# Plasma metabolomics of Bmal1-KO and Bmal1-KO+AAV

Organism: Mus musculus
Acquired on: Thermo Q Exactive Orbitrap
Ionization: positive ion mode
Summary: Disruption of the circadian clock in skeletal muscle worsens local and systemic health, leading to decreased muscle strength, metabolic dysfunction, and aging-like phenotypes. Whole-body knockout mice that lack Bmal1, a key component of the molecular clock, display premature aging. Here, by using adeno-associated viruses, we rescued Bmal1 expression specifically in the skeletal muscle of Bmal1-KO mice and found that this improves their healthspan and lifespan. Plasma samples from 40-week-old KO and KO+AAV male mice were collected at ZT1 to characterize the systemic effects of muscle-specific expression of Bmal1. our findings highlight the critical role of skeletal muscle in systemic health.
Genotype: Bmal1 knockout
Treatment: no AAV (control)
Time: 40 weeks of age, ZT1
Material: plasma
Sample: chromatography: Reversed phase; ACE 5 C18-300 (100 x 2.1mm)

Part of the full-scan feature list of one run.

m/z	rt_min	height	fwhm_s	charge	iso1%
72.056	0.98	2.5e5	1	-	-
115.050	0.98	2.5e5	2	-	-
667.105	0.98	1.2e5	1	-	-
645.124	0.98	3.1e5	2	-	-
631.124	0.98	2.5e5	2	-	-
245.135	0.98	8.3e5	1	-	-
424.166	0.98	8.0e5	2	1	19
205.118	0.98	4.4e5	3	-	-
651.132	0.98	2.9e5	2	-	-
610.148	0.98	1.3e5	1	-	-
137.059	0.98	1.2e5	4	-	-
129.091	0.99	2.4e5	10	-	-
128.070	0.99	1.5e5	3	-	-
660.079	0.99	1.4e5	2	1	38
253.179	0.99	1.4e5	2	-	-
199.069	0.99	1.3e5	2	-	-
117.085	0.99	6.8e5	2	-	-
189.134	0.99	5.5e5	2	-	-
191.102	0.99	5.5e5	2	-	-
115.063	0.99	3.8e5	2	-	-
638.097	0.99	3.1e5	4	1	25
318.059	0.99	3.1e5	4	-	-
349.015	0.99	1.5e5	5	-	-
102.050	0.99	9.0e4	2	-	-
609.146	0.99	5.2e5	3	-	-
231.145	0.99	3.4e5	2	-	-
901.233	0.99	3.0e5	2	-	-
406.154	1.00	2.7e5	2	-	-
279.119	1.00	2.5e5	2	-	-
152.070	1.00	2.4e5	2	-	-
923.213	1.00	1.7e5	1	-	-
191.091	1.00	1.5e5	1	-	-
211.044	1.00	1.4e5	1	-	-
190.118	1.00	7.9e5	2	-	-
86.060	1.00	1.5e5	1	-	-
213.123	1.00	8.6e5	2	-	-
930.184	1.00	2.5e5	3	-	-
251.113	1.00	1.6e5	1	-	-
171.138	1.01	1.5e5	2	-	-
152.584	1.01	1.3e5	1	-	-
153.054	1.01	1.5e5	2	-	-
297.107	1.01	1.3e5	5	-	-
117.091	1.01	1.8e5	2	-	-
355.011	1.02	4.2e5	4	-	-
88.039	1.02	3.8e5	7	-	-
221.153	1.02	3.4e5	17	-	-
157.122	1.02	1.7e5	1	-	-
163.110	1.02	6.4e5	3	-	-
155.106	1.02	2.6e5	5	-	-
299.158	1.02	2.2e5	2	-	-
279.191	1.02	1.9e5	3	-	-
921.237	1.02	1.9e5	2	-	-
359.005	1.02	1.7e5	3	-	-
607.160	1.02	1.5e5	2	-	-
293.965	1.02	1.4e5	3	-	-
134.044	1.02	4.9e5	8	-	-
166.026	1.02	2.4e5	8	-	-
647.098	1.02	2.0e5	3	-	-
123.117	1.02	1.7e5	2	-	-
102.051	1.02	1.5e5	2	-	-
263.088	1.02	1.5e5	2	-	-
103.039	1.03	7.6e5	3	-	-
159.138	1.03	1.9e5	2	-	-
639.104	1.03	1.3e5	2	-	-
161.063	1.03	5.7e5	5	-	-
357.007	1.03	2.6e5	2	-	-
173.092	1.03	2.7e5	2	-	-
113.060	1.03	2.1e5	1	-	-
116.107	1.03	2.1e5	2	-	-
165.120	1.03	1.4e5	1	-	-
237.097	1.04	3.4e5	6	-	-
176.055	1.04	3.4e5	6	-	-
75.044	1.04	1.4e5	1	-	-
99.531	1.04	1.3e5	1	-	-
139.075	1.04	1.2e5	1	-	-
178.009	1.04	1.5e5	2	-	-
165.090	1.04	1.2e5	10	-	-
623.133	1.04	2.4e5	4	-	-
129.127	1.04	1.6e5	1	-	-
112.076	1.05	2.2e5	2	-	-
215.164	1.05	1.2e5	10	-	-
85.029	1.05	4.0e5	5	-	-
153.090	1.05	2.1e5	16	-	-
158.037	1.05	1.2e5	3	-	-
168.032	1.05	1.5e5	2	-	-
292.574	1.05	1.4e5	2	-	-
239.162	1.05	1.1e5	8	-	-
642.102	1.05	9.6e4	2	-	-
197.089	1.05	9.1e4	2	-	-
162.056	1.06	2.2e5	1	-	-
149.023	1.06	1.8e5	79	-	-
211.068	1.06	1.4e5	8	-	-
129.102	1.06	9.1e4	2	-	-
119.086	1.06	8.9e4	3	-	-
205.081	1.06	5.5e5	9	1	7
253.179	1.06	1.7e5	3	-	-
235.168	1.06	1.5e5	9	-	-
169.122	1.06	1.5e5	9	-	-
190.014	1.06	1.2e5	2	-	-
102.091	1.06	1.2e5	1	-	-
163.075	1.06	9.1e4	3	-	-
111.055	1.06	8.8e4	1	-	-
191.102	1.06	2.1e5	4	-	-
314.930	1.06	9.9e4	2	-	-
151.035	1.06	8.7e4	1	-	-
350.015	1.07	3.6e5	6	-	-
256.057	1.07	1.1e5	2	-	-
115.039	1.07	9.0e4	2	-	-
153.127	1.07	1.9e5	14	-	-
145.097	1.07	1.8e5	3	-	-
242.114	1.07	1.4e5	2	-	-
372.101	1.07	1.2e5	79	-	-
168.065	1.07	1.2e5	2	-	-
157.097	1.07	8.6e4	1	-	-
185.153	1.07	8.5e4	2	-	-
132.987	1.07	2.0e5	4	-	-
125.060	1.07	1.2e5	8	-	-
183.080	1.07	1.2e5	12	-	-
220.179	1.07	1.1e5	2	-	-
131.081	1.08	8.2e5	9	-	-
167.106	1.08	1.3e5	10	-	-
109.028	1.08	9.1e4	6	-	-
143.081	1.08	8.6e5	4	1	5
121.101	1.08	1.0e5	1	-	-
170.092	1.08	8.9e4	3	-	-
132.102	1.08	7.0e5	3	-	-
129.066	1.08	3.3e5	4	-	-
146.027	1.08	1.9e5	3	-	-
171.062	1.08	1.7e5	2	-	-
191.091	1.08	1.3e5	3	-	-
137.059	1.08	9.4e4	2	-	-
134.081	1.08	9.1e4	1	-	-
147.112	1.08	9.0e4	1	-	-
171.160	1.09	9.1e4	2	-	-
207.174	1.09	8.8e4	9	-	-
215.149	1.09	3.5e5	3	-	-
79.018	1.09	3.1e5	4	-	-
347.015	1.09	2.4e5	8	-	-
185.041	1.09	1.1e5	5	-	-
174.012	1.09	1.2e5	1	-	-
175.511	1.10	1.3e5	4	-	-
249.155	1.11	2.8e5	9	-	-
233.956	1.11	1.2e5	3	-	-
265.021	1.11	9.6e4	7	-	-
163.060	1.11	1.7e5	7	-	-
171.100	1.11	9.5e4	6	-	-
198.097	1.12	2.8e5	7	-	-
127.112	1.12	2.5e5	320	-	-
197.053	1.12	1.7e5	3	-	-
180.086	1.12	1.3e5	5	-	-
278.123	1.12	4.2e5	3	1	16
175.071	1.12	3.3e5	3	-	-
292.964	1.12	3.0e5	1	-	-
367.989	1.12	1.6e5	7	-	-
109.032	1.12	1.4e5	2	-	-
275.171	1.12	8.0e5	3	1	12
261.180	1.12	6.6e5	2	1	12
166.083	1.12	2.4e5	3	-	-
305.206	1.12	2.3e5	3	1	22
99.044	1.12	1.8e5	3	-	-
158.044	1.12	1.8e5	3	-	-
139.038	1.12	1.3e5	8	-	-
223.063	1.12	1.2e5	11	-	-
199.069	1.12	9.5e4	6	-	-
136.021	1.12	9.5e4	7	-	-
214.118	1.12	8.7e4	2	-	-
225.123	1.13	5.9e5	3	1	11
229.129	1.13	2.3e5	2	-	-
247.202	1.13	1.9e5	2	-	-
161.969	1.13	1.3e5	7	-	-
85.029	1.13	3.4e5	3	-	-
200.972	1.14	1.1e5	5	-	-
189.123	1.14	7.1e5	3	1	8
128.034	1.14	3.8e5	3	-	-
255.132	1.14	1.2e5	2	-	-
418.155	1.15	4.6e5	5	1	19
89.024	1.15	4.1e5	2	-	-
276.119	1.15	2.0e5	2	1	18
128.070	1.15	1.9e5	3	-	-
125.515	1.15	1.0e5	2	-	-
146.044	1.15	5.8e5	3	1	6
180.068	1.15	4.0e5	2	-	-
178.992	1.15	2.6e5	2	-	-
88.023	1.15	2.9e5	5	-	-
244.128	1.16	4.9e5	2	1	11
229.118	1.16	3.9e5	3	1	11
79.018	1.16	3.8e5	4	-	-
99.531	1.16	3.0e5	5	-	-
146.081	1.16	4.4e5	3	1	3
106.050	1.16	2.5e5	2	-	-
148.060	1.17	6.9e5	2	-	-
171.062	1.17	5.1e5	2	1	8
170.042	1.17	4.0e5	3	-	-
149.080	1.17	2.6e5	2	-	-
136.075	1.17	1.1e5	2	-	-
141.066	1.17	8.4e5	2	1	7
113.060	1.17	3.8e5	4	-	-
84.081	1.18	5.2e5	21	-	-
183.068	1.18	1.3e5	1	-	-
88.040	1.18	1.3e5	1	-	-
266.159	1.18	1.1e5	1	-	-
115.039	1.18	9.2e4	5	-	-
99.044	1.18	2.8e5	50	-	-
249.108	1.18	2.2e5	2	-	-
70.013	1.18	1.3e5	1	-	-
85.065	1.18	1.3e5	6	-	-
161.044	1.18	9.7e4	7	-	-
97.065	1.18	9.2e4	3	-	-
85.029	1.19	4.1e5	11	-	-
91.055	1.19	3.0e5	2	-	-
83.061	1.19	3.0e5	15	-	-
163.111	1.19	1.7e5	5	-	-
298.148	1.19	1.5e5	3	-	-
113.964	1.19	1.3e5	4	-	-
403.174	1.19	2.8e5	2	-	-
129.127	1.19	1.8e5	311	-	-
116.108	1.19	1.4e5	2	-	-
212.104	1.19	1.1e5	2	-	-
135.102	1.19	1.1e5	1	-	-
162.049	1.19	4.9e5	3	-	-
73.078	1.19	3.3e5	3	-	-
125.096	1.19	2.1e5	79	-	-
545.168	1.19	1.3e5	2	-	-
103.076	1.19	1.2e5	25	-	-
97.029	1.20	4.9e5	21	-	-
463.086	1.20	2.2e5	3	-	-
156.042	1.20	1.9e5	4	-	-
298.131	1.20	1.5e5	2	-	-
202.038	1.20	1.4e5	2	-	-
475.177	1.20	1.6e5	2	-	-
481.166	1.20	6.0e5	2	-	-
101.060	1.20	4.8e5	97	-	-
127.032	1.20	3.1e5	2	-	-
181.052	1.20	2.7e5	2	-	-
274.084	1.20	2.1e5	3	-	-
113.024	1.20	1.8e5	8	-	-
198.123	1.20	1.8e5	3	-	-
115.112	1.20	1.7e5	29	-	-
125.986	1.20	4.0e5	15	-	-
544.167	1.20	3.9e5	3	-	-
235.164	1.20	3.7e5	2	-	-
347.173	1.20	2.4e5	2	-	-
129.055	1.20	2.3e5	9	-	-
88.076	1.20	1.4e5	1	-	-
246.090	1.21	6.3e5	4	-	-
457.167	1.21	4.7e5	2	1	27
229.087	1.21	4.4e5	3	-	-
99.081	1.21	3.3e5	7	-	-
497.138	1.21	1.9e5	2	-	-
120.023	1.21	2.0e5	12	-	-
232.101	1.21	1.7e5	2	-	-
482.167	1.21	1.5e5	2	-	-
131.117	1.21	1.2e5	3	-	-
254.073	1.21	1.1e5	2	-	-
479.149	1.21	9.5e4	1	-	-
148.097	1.22	4.7e5	3	-	-
109.101	1.22	2.2e5	93	-	-
270.048	1.22	1.6e5	2	-	-
102.971	1.22	1.4e5	7	-	-
111.081	1.22	1.2e5	70	-	-
100.076	1.22	1.0e5	6	-	-
110.009	1.23	2.8e5	16	-	-
75.045	1.23	1.7e5	3	-	-
84.960	1.23	1.5e5	9	-	-
190.107	1.23	1.2e5	3	-	-
296.105	1.23	8.8e4	3	-	-
120.065	1.23	8.6e4	10	-	-
263.123	1.23	2.7e5	3	-	-
81.070	1.23	1.0e5	7	-	-
90.526	1.23	4.6e5	10	-	-
143.031	1.23	3.5e5	3	-	-
186.980	1.24	9.6e4	3	-	-
143.958	1.24	1.6e5	11	-	-
133.080	1.24	1.1e5	6	-	-
125.002	1.24	9.1e4	3	-	-
217.118	1.24	4.5e5	3	-	-
307.113	1.24	2.4e5	6	-	-
317.054	1.24	1.2e5	5	-	-
136.042	1.25	1.1e5	2	-	-
160.096	1.25	3.8e5	3	-	-
106.992	1.25	1.1e5	10	-	-
129.102	1.25	1.4e5	2	-	-
73.029	1.25	1.3e5	3	-	-
246.144	1.25	1.3e5	2	-	-
367.990	1.25	8.5e4	5	-	-
128.019	1.26	4.6e5	12	-	-
130.008	1.26	2.3e5	12	-	-
184.985	1.26	2.2e5	5	-	-
321.115	1.26	1.9e5	2	1	15
175.031	1.26	1.7e5	3	-	-
126.066	1.26	1.0e5	2	-	-
79.018	1.26	5.7e5	5	-	-
158.961	1.26	4.8e5	4	-	-
88.024	1.26	4.4e5	2	-	-
99.531	1.26	3.8e5	3	-	-
158.002	1.26	2.2e5	12	-	-
130.966	1.26	1.9e5	4	-	-
143.996	1.26	1.4e5	5	-	-
157.083	1.27	1.6e5	3	-	-
148.977	1.27	1.6e5	4	-	-
161.969	1.27	1.4e5	4	-	-
79.022	1.27	1.2e5	2	-	-
101.003	1.27	1.1e5	2	-	-
104.071	1.27	2.1e5	3	-	-
132.102	1.27	2.1e5	3	-	-
260.123	1.27	1.7e5	3	-	-
179.013	1.27	1.6e5	1	-	-
126.052	1.28	3.1e5	2	-	-
239.161	1.28	1.1e5	3	-	-
135.003	1.28	5.7e5	13	-	-
164.033	1.28	9.1e4	7	-	-
159.013	1.29	2.8e5	11	1	12
173.042	1.29	5.7e5	2	1	5
337.013	1.29	2.0e5	10	-	-
151.060	1.29	1.6e5	2	-	-
228.097	1.29	1.4e5	2	-	-
129.055	1.29	1.2e5	6	-	-
133.049	1.29	2.0e5	3	-	-
147.039	1.29	1.5e5	4	-	-
236.989	1.29	1.5e5	3	-	-
324.013	1.29	1.2e5	5	-	-
371.019	1.29	1.1e5	7	-	-
191.022	1.29	9.6e4	6	-	-
170.078	1.30	4.4e5	3	-	-
226.987	1.30	1.3e5	7	-	-
142.086	1.30	1.1e5	4	-	-
153.058	1.30	9.6e4	2	-	-
205.118	1.30	8.6e4	2	-	-
74.024	1.30	7.0e5	2	-	-
187.107	1.30	6.0e5	3	1	7
174.991	1.30	5.5e5	17	-	-
219.133	1.30	4.1e5	3	1	9
110.012	1.30	3.9e5	5	-	-
100.040	1.30	1.9e5	3	-	-
162.013	1.30	1.5e5	3	-	-
283.041	1.30	1.3e5	4	-	-
180.086	1.30	1.2e5	8	-	-
280.048	1.30	1.1e5	4	-	-
189.980	1.30	9.3e4	6	-	-
102.092	1.30	8.9e4	17	-	-
162.076	1.30	8.6e4	3	-	-
190.963	1.30	7.1e5	7	1	6
132.025	1.30	5.5e5	5	-	-
219.017	1.30	5.1e5	6	1	8
237.027	1.30	4.2e5	7	1	7
199.021	1.30	3.9e5	4	1	8
201.006	1.30	3.9e5	6	-	-
205.987	1.30	3.4e5	6	-	-
249.045	1.30	3.2e5	6	-	-
198.097	1.30	3.0e5	9	-	-
234.990	1.30	2.8e5	2	-	-
175.045	1.30	2.0e5	6	1	15
225.034	1.30	1.3e5	6	-	-
231.987	1.30	1.3e5	6	-	-
265.022	1.31	2.4e5	7	-	-
295.059	1.31	2.3e5	5	-	-
141.030	1.31	2.2e5	6	-	-
203.040	1.31	1.9e5	6	1	23
206.032	1.31	1.6e5	6	-	-
193.055	1.31	8.7e4	6	-	-
223.038	1.31	1.3e5	6	-	-
221.050	1.33	3.9e5	6	-	-
187.985	1.33	2.2e5	6	-	-
115.964	1.33	9.8e4	6	-	-
98.984	1.33	9.6e4	8	-	-
130.526	1.33	3.4e5	6	-	-
229.011	1.33	9.5e4	6	-	-
111.029	1.33	2.6e5	6	-	-
251.992	1.33	1.6e5	6	-	-
99.512	1.33	9.6e4	4	-	-
92.013	1.34	8.8e4	6	-	-
152.068	1.34	5.2e5	3	-	-
90.055	1.34	3.5e5	4	-	-
185.984	1.34	3.2e5	12	-	-
315.018	1.34	2.1e5	5	1	17
234.988	1.34	2.0e5	4	-	-
177.992	1.34	9.6e4	5	-	-
157.990	1.34	9.0e4	7	-	-
84.081	1.35	6.9e5	20	-	-
139.531	1.35	2.7e5	6	-	-
146.996	1.35	2.3e5	9	-	-
113.964	1.35	2.3e5	60	-	-
128.986	1.35	2.1e5	9	-	-
165.007	1.35	2.0e5	8	-	-
128.525	1.35	1.9e5	6	-	-
119.519	1.35	1.9e5	6	-	-
305.145	1.35	1.5e5	3	-	-
226.037	1.35	1.4e5	3	-	-
110.975	1.35	1.3e5	11	-	-
171.076	1.36	2.9e5	3	-	-
318.094	1.36	1.7e5	3	1	19
125.027	1.36	1.3e5	3	-	-
147.008	1.36	1.2e5	2	-	-
116.107	1.36	1.2e5	4	-	-
193.001	1.36	2.6e5	14	-	-
143.081	1.36	2.0e5	3	-	-
156.076	1.36	1.9e5	9	-	-
302.120	1.37	6.9e5	3	1	12
177.024	1.37	4.0e5	13	-	-
305.131	1.37	1.3e5	3	-	-
